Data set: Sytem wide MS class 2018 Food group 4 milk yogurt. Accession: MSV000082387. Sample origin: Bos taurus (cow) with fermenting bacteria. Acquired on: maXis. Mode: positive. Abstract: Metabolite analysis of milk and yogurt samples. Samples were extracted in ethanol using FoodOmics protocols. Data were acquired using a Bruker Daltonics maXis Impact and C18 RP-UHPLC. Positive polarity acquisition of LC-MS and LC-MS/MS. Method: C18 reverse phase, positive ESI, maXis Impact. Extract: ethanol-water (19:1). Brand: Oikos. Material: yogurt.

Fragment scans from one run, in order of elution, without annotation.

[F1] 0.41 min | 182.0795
mz 150.0555 abund 1000
mz 94.0659 abund 255
mz 122.0599 abund 168
mz 106.0643 abund 101
mz 148.0387 abund 64
mz 151.0604 abund 60
mz 93.0592 abund 59

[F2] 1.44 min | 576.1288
mz 254.0338 abund 1000
mz 415.0804 abund 919
mz 236.0228 abund 610
mz 397.0710 abund 431
mz 210.0446 abund 373
mz 327.0998 abund 303
mz 192.0329 abund 232
mz 416.0830 abund 232
mz 105.0353 abund 231
mz 228.0547 abund 218

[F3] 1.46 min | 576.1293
mz 254.0335 abund 1000
mz 415.0806 abund 725
mz 397.0694 abund 459
mz 236.0239 abund 400
mz 210.0439 abund 354
mz 272.0449 abund 259
mz 327.1012 abund 257
mz 192.0333 abund 255
mz 228.0550 abund 225
mz 345.1099 abund 222

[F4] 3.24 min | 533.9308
mz 110.0722 abund 1000
mz 230.1409 abund 368
mz 212.1291 abund 307
mz 129.1041 abund 283
mz 209.0911 abund 224
mz 86.0973 abund 197
mz 164.1099 abund 184
mz 226.1213 abund 172
mz 325.2170 abund 152
mz 506.2518 abund 144

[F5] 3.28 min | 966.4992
mz 912.4670 abund 1000
mz 435.2242 abund 781
mz 336.1566 abund 754
mz 777.3773 abund 668
mz 306.1462 abund 625
mz 966.4992 abund 622
mz 913.4736 abund 616
mz 405.2122 abund 611
mz 706.3420 abund 604
mz 536.2717 abund 555

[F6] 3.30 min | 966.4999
mz 912.4658 abund 1000
mz 435.2242 abund 623
mz 913.4703 abund 583
mz 336.1559 abund 575
mz 706.3445 abund 556
mz 966.4979 abund 546
mz 536.2711 abund 487
mz 306.1458 abund 458
mz 882.4567 abund 400
mz 777.3795 abund 386

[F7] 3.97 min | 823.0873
mz 136.0775 abund 1000
mz 215.1383 abund 597
mz 264.1329 abund 472
mz 240.1344 abund 379
mz 292.1284 abund 352
mz 129.1035 abund 335
mz 247.1068 abund 314
mz 817.0813 abund 251
mz 239.1484 abund 236
mz 817.4197 abund 220

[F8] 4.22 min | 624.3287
mz 622.0291 abund 1000
mz 540.0070 abund 117
mz 558.0166 abund 45
mz 477.9904 abund 44
mz 475.9931 abund 29
mz 393.9703 abund 25
mz 413.9758 abund 18
mz 455.9899 abund 18
mz 541.0104 abund 14
mz 415.9724 abund 14

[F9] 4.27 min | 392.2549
mz 120.0818 abund 1000
mz 86.0984 abund 177
mz 233.1676 abund 172
mz 121.0842 abund 84
mz 245.1824 abund 52

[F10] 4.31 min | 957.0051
mz 333.0618 abund 1000
mz 957.0019 abund 231
mz 424.1863 abund 215
mz 199.1806 abund 194
mz 357.1563 abund 178
mz 187.1077 abund 151
mz 623.3187 abund 149
mz 730.3797 abund 144
mz 334.0634 abund 140
mz 713.3661 abund 135

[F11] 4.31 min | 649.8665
mz 136.0770 abund 1000
mz 339.2033 abund 369
mz 101.0726 abund 258
mz 231.1699 abund 253
mz 235.1468 abund 239
mz 513.2739 abund 204
mz 483.2608 abund 203
mz 531.2747 abund 197
mz 183.1500 abund 161
mz 255.1368 abund 153

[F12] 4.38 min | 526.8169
mz 183.1493 abund 1000
mz 390.7296 abund 798
mz 342.2053 abund 777
mz 404.7283 abund 658
mz 155.0816 abund 604
mz 391.2320 abund 544
mz 405.2267 abund 530
mz 410.2514 abund 498
mz 127.0864 abund 479
mz 467.2735 abund 438

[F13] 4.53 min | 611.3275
mz 229.1550 abund 1000
mz 280.1160 abund 254
mz 169.1337 abund 250
mz 529.1932 abund 223
mz 259.1080 abund 212
mz 499.1793 abund 167
mz 382.1397 abund 155
mz 370.1450 abund 150
mz 342.1530 abund 144
mz 136.0777 abund 137

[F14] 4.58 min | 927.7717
mz 415.2342 abund 1000
mz 183.1497 abund 371
mz 188.0711 abund 360
mz 205.0977 abund 347
mz 211.1450 abund 317
mz 416.2385 abund 275
mz 212.1036 abund 206
mz 826.3602 abund 119
mz 713.2803 abund 97
mz 718.3447 abund 86

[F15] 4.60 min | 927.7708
mz 415.2345 abund 1000
mz 183.1498 abund 521
mz 211.1446 abund 442
mz 188.0716 abund 393
mz 205.0983 abund 302
mz 416.2389 abund 231
mz 212.1044 abund 230
mz 713.2811 abund 196
mz 826.3651 abund 173
mz 318.1808 abund 159

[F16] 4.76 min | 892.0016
mz 292.1289 abund 1000
mz 136.0763 abund 697
mz 892.0017 abund 547
mz 421.1730 abund 540
mz 181.0979 abund 450
mz 342.2399 abund 361
mz 169.1336 abund 303
mz 197.1294 abund 263
mz 681.9193 abund 222
mz 681.4196 abund 214

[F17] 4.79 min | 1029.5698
mz 1002.5521 abund 1000
mz 1002.0516 abund 841
mz 642.2775 abund 720
mz 342.2400 abund 706
mz 1003.0543 abund 654
mz 357.1813 abund 599
mz 385.1757 abund 561
mz 612.2658 abund 556
mz 367.1646 abund 476
mz 513.2339 abund 464

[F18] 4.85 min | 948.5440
mz 405.2144 abund 1000
mz 948.5428 abund 918
mz 258.1088 abund 902
mz 534.2574 abund 869
mz 136.0771 abund 578
mz 249.1625 abund 531
mz 342.2421 abund 495
mz 681.4185 abund 382
mz 292.1296 abund 371
mz 101.0728 abund 369

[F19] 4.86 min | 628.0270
mz 136.0763 abund 1000
mz 292.1296 abund 576
mz 169.1340 abund 301
mz 181.0974 abund 300
mz 231.1730 abund 278
mz 421.1700 abund 258
mz 86.0985 abund 222
mz 258.1090 abund 216
mz 275.1022 abund 196
mz 197.1291 abund 175

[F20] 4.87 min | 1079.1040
mz 642.2774 abund 1000
mz 1052.0865 abund 924
mz 1051.5864 abund 873
mz 1052.5881 abund 791
mz 357.1814 abund 697
mz 441.3082 abund 694
mz 385.1768 abund 690
mz 612.2662 abund 673
mz 513.2342 abund 539
mz 367.1663 abund 496

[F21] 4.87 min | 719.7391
mz 231.1711 abund 1000
mz 357.1821 abund 982
mz 385.1753 abund 675
mz 642.2768 abund 644
mz 612.2673 abund 637
mz 86.0986 abund 611
mz 367.1641 abund 556
mz 327.1729 abund 550
mz 230.1388 abund 508
mz 355.1648 abund 502

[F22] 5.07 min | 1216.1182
mz 341.1824 abund 1000
mz 244.1302 abund 274
mz 342.1857 abund 243
mz 395.2264 abund 129
mz 583.3226 abund 116
mz 527.2846 abund 111
mz 197.1292 abund 96
mz 245.1277 abund 90
mz 526.2704 abund 87
mz 136.0781 abund 85

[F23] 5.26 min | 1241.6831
mz 441.3084 abund 1000
mz 1151.6954 abund 904
mz 730.9529 abund 838
mz 1131.5767 abund 787
mz 649.3226 abund 745
mz 1131.0748 abund 735
mz 864.4506 abund 731
mz 734.3756 abund 712
mz 864.9507 abund 685
mz 921.4966 abund 618

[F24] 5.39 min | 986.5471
mz 136.0765 abund 1000
mz 169.1344 abund 652
mz 292.1292 abund 610
mz 120.0823 abund 601
mz 197.1287 abund 584
mz 231.1720 abund 562
mz 421.1718 abund 519
mz 258.1089 abund 495
mz 441.3074 abund 431
mz 730.9540 abund 409

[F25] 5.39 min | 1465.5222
mz 731.4517 abund 1000
mz 1151.6934 abund 993
mz 730.9531 abund 871
mz 1460.8979 abund 719
mz 441.3086 abund 638
mz 1152.6981 abund 604
mz 1461.9033 abund 604
mz 1094.6761 abund 570
mz 731.9552 abund 474
mz 231.1702 abund 468

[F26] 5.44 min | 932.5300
mz 136.0765 abund 1000
mz 169.1334 abund 717
mz 231.1704 abund 644
mz 914.5157 abund 635
mz 197.1284 abund 594
mz 292.1303 abund 551
mz 801.4383 abund 504
mz 183.1508 abund 434
mz 667.8459 abund 430
mz 441.3062 abund 403

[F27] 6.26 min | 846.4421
mz 437.1944 abund 1000
mz 119.0863 abund 339
mz 415.2120 abund 260
mz 438.2011 abund 101
mz 135.0810 abund 100
mz 281.1373 abund 96
mz 416.2142 abund 52
mz 147.0661 abund 48
mz 120.0879 abund 38
mz 136.0792 abund 17

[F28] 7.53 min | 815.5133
mz 815.5079 abund 1000
mz 292.2354 abund 37

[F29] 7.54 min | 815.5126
mz 815.5117 abund 1000

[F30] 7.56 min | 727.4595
mz 727.4588 abund 1000
